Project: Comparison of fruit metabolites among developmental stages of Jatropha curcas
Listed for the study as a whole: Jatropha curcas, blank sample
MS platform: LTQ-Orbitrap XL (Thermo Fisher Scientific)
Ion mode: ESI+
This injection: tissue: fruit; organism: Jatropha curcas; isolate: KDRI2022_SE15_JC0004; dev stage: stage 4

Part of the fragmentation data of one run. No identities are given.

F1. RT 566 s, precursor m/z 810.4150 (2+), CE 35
[736.3796, 100]
[736.9990, 72]
[801.9688, 66]
[679.7944, 59]
[680.4711, 45]
[1164.4644, 35]
[788.0121, 26]
[1165.4777, 19]
[1065.3757, 15]
[665.8635, 15]
[1221.4651, 14]
[666.5115, 13]
[723.0140, 11]
[722.3170, 10]
[1222.5396, 9]
[793.0405, 8]
[994.3876, 7]
[1066.4188, 7]
[801.3261, 5]
[1166.4438, 4]
[789.0519, 4]
[727.9581, 4]
[308.1682, 4]
[995.4194, 4]
[456.2321, 3]
[439.1944, 3]
[555.3216, 3]
[671.3447, 3]

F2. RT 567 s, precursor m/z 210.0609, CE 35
[192.8927, 100]
[174.9794, 11]

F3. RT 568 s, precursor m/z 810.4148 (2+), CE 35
[736.3674, 100]
[737.0270, 61]
[679.7849, 51]
[801.7560, 48]
[680.4344, 40]
[1164.4628, 32]
[788.0052, 22]
[666.0573, 22]
[802.5612, 18]
[1165.4353, 18]
[722.3730, 15]
[1221.4460, 13]
[1065.3970, 12]
[723.0339, 10]
[793.1307, 10]
[1222.4863, 8]
[728.2277, 7]
[994.4077, 7]
[1066.4252, 6]
[1166.3816, 5]
[793.9814, 5]
[308.2982, 4]
[439.0090, 4]
[995.4667, 4]
[538.2375, 3]
[555.1857, 3]
[456.2788, 3]
[1136.5563, 3]

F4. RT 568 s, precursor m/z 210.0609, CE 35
[192.8848, 100]
[174.9677, 10]

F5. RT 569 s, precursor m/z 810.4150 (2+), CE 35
[736.3438, 100]
[680.0311, 86]
[737.0425, 78]
[788.0629, 28]
[1164.4734, 25]
[801.7868, 21]
[666.1323, 20]
[1165.4459, 17]
[681.0313, 16]
[1221.4352, 12]
[722.3578, 12]
[1065.4598, 12]
[723.2150, 12]
[737.9987, 8]
[1066.5255, 8]
[1166.4755, 8]
[793.0396, 8]
[789.1529, 7]
[1222.4490, 6]
[994.3273, 6]
[727.9744, 5]
[793.8635, 4]
[456.2092, 4]
[538.1151, 4]
[802.4878, 4]
[666.9605, 4]
[995.3675, 4]
[1223.4642, 4]

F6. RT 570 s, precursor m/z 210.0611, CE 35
[192.8571, 100]
[175.0162, 11]

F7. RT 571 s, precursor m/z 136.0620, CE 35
[106.9461, 100]
[116.9506, 17]
[119.0486, 7]
[109.1041, 6]
[89.0731, 4]
[115.9044, 3]
[71.0834, 3]

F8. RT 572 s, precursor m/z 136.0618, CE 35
[107.0204, 100]
[117.0669, 49]
[71.0820, 20]
[112.0641, 15]
[118.0956, 9]
[119.0506, 7]
[107.9934, 6]
[109.0731, 5]
[81.0132, 3]
[94.0881, 3]
[92.9964, 2]

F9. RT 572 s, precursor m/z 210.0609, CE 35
[192.8816, 100]
[174.9274, 11]

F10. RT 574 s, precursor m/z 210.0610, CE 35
[192.9033, 100]
[174.9402, 11]

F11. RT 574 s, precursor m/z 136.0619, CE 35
[106.9596, 100]
[117.0349, 36]
[88.9901, 9]
[81.0846, 8]
[119.0071, 8]
[95.0999, 8]
[114.1530, 7]
[128.0944, 6]
[108.0753, 6]
[116.0762, 4]
[118.0206, 4]
[72.0156, 3]
[78.9790, 3]

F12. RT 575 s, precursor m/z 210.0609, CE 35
[192.8784, 100]
[174.9408, 11]

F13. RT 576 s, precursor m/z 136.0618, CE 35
[106.9879, 100]
[117.0310, 19]
[119.1062, 6]
[109.0564, 5]
[128.0585, 4]
[89.1203, 4]
[125.0522, 3]
[93.1227, 3]
[91.0119, 3]
[108.0607, 3]
[79.0152, 3]
[118.0348, 2]

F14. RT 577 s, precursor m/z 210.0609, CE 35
[192.8955, 100]
[175.0195, 11]

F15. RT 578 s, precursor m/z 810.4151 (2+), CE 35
[736.5775, 100]
[679.9014, 41]
[801.9353, 40]
[1164.3939, 18]
[680.5602, 17]
[788.1021, 14]
[722.6160, 14]
[1165.5186, 13]
[1065.4583, 10]
[665.8237, 9]
[737.4296, 8]
[1221.5093, 8]
[666.5396, 6]
[1222.5162, 6]
[1066.4315, 5]
[994.3647, 5]
[793.4614, 4]
[308.2513, 3]
[727.6161, 3]
[456.1328, 2]
[792.7747, 2]
[995.4317, 2]
[555.3373, 2]
[1166.6211, 2]

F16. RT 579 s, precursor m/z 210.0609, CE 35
[192.8974, 100]
[175.0425, 11]

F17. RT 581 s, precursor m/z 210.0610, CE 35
[192.9002, 100]
[174.9388, 10]

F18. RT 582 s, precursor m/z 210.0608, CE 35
[192.9072, 100]
[174.9461, 11]

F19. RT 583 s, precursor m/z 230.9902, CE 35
[213.1048, 100]
[187.0759, 68]
[142.1248, 49]
[184.1146, 22]
[214.0287, 21]
[220.8402, 18]
[170.0602, 16]
[185.0526, 15]
[221.8835, 14]
[70.0035, 13]
[206.8479, 7]
[143.1284, 7]
[157.0881, 7]
[210.8922, 5]
[188.1206, 5]
[202.9261, 4]
[195.9491, 4]
[177.1232, 4]
[203.9667, 4]
[189.1176, 3]
[121.0578, 3]
[156.1478, 3]
[109.0090, 3]
[139.1588, 3]
[201.0324, 3]
[154.1114, 3]
[182.2153, 3]
[194.1408, 3]

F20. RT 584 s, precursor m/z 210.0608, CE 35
[192.8516, 100]
[174.9666, 10]

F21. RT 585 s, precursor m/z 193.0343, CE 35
[174.9416, 100]
[146.9623, 6]

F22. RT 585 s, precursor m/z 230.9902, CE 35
[213.0178, 100]
[142.1104, 51]
[187.1061, 36]
[212.0926, 35]
[184.0984, 26]
[214.0612, 15]
[174.2068, 10]
[119.9942, 9]
[70.0549, 8]
[193.9987, 8]
[143.1795, 7]
[171.1965, 7]
[135.1196, 7]
[86.0282, 7]
[203.0558, 6]
[95.0869, 6]
[189.1088, 6]
[170.0751, 6]
[215.2006, 5]
[166.0225, 5]
[109.1031, 5]
[157.0821, 5]
[115.1342, 5]
[175.1821, 4]
[149.1417, 4]
[197.8456, 4]
[201.1828, 4]
[141.0442, 4]

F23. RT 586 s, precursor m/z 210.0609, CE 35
[192.9225, 100]
[174.9612, 11]

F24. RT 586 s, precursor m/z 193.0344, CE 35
[174.9274, 100]
[146.9814, 6]

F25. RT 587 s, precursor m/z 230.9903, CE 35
[187.0201, 100]
[213.1372, 75]
[212.2450, 39]
[185.0631, 15]
[201.0959, 13]
[202.2094, 10]
[202.9805, 10]
[186.0243, 10]
[143.1028, 10]
[184.0417, 9]
[125.1379, 8]
[99.1265, 7]
[133.0612, 6]
[171.1435, 6]
[189.1424, 5]
[149.0298, 5]
[175.2123, 5]
[121.1560, 4]
[96.0213, 3]
[144.0057, 3]
[207.0870, 3]
[158.9854, 3]
[97.9929, 3]
[141.0983, 3]

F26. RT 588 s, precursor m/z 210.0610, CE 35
[192.9152, 100]
[174.9607, 11]

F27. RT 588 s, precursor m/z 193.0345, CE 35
[174.9627, 100]
[146.9731, 6]

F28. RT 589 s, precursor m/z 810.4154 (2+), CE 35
[736.5471, 100]
[680.0333, 53]
[802.0104, 37]
[1164.4718, 20]
[722.5667, 14]
[1165.4241, 10]
[1065.4677, 10]
[1221.4822, 10]
[787.8568, 9]
[665.8267, 9]
[737.4796, 8]
[788.4969, 7]
[680.8804, 6]
[1222.4908, 6]
[666.5196, 6]
[793.1283, 5]
[994.3887, 5]
[801.3267, 5]
[1066.5110, 4]
[794.0515, 3]
[727.7249, 3]
[308.1206, 3]
[1166.4777, 3]
[995.3765, 2]
[456.2072, 2]

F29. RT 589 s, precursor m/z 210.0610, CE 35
[192.8768, 100]
[174.9939, 10]

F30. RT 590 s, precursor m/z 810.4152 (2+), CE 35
[736.3793, 100]
[737.0306, 84]
[680.0368, 83]
[1164.4865, 32]
[787.9935, 23]
[666.0424, 22]
[801.7120, 19]
[1165.4767, 17]
[723.0363, 16]
[681.0449, 16]
[1065.3865, 13]
[1221.4519, 11]
[722.3445, 10]
[793.1205, 9]
[1222.4646, 8]
[737.9170, 8]
[727.9093, 7]
[789.0700, 7]
[1166.4392, 7]
[793.9506, 6]
[1066.4219, 6]
[667.1055, 5]
[994.3157, 5]
[802.4683, 5]
[995.3397, 5]
[308.1902, 4]
[1223.4401, 4]
[671.3343, 4]
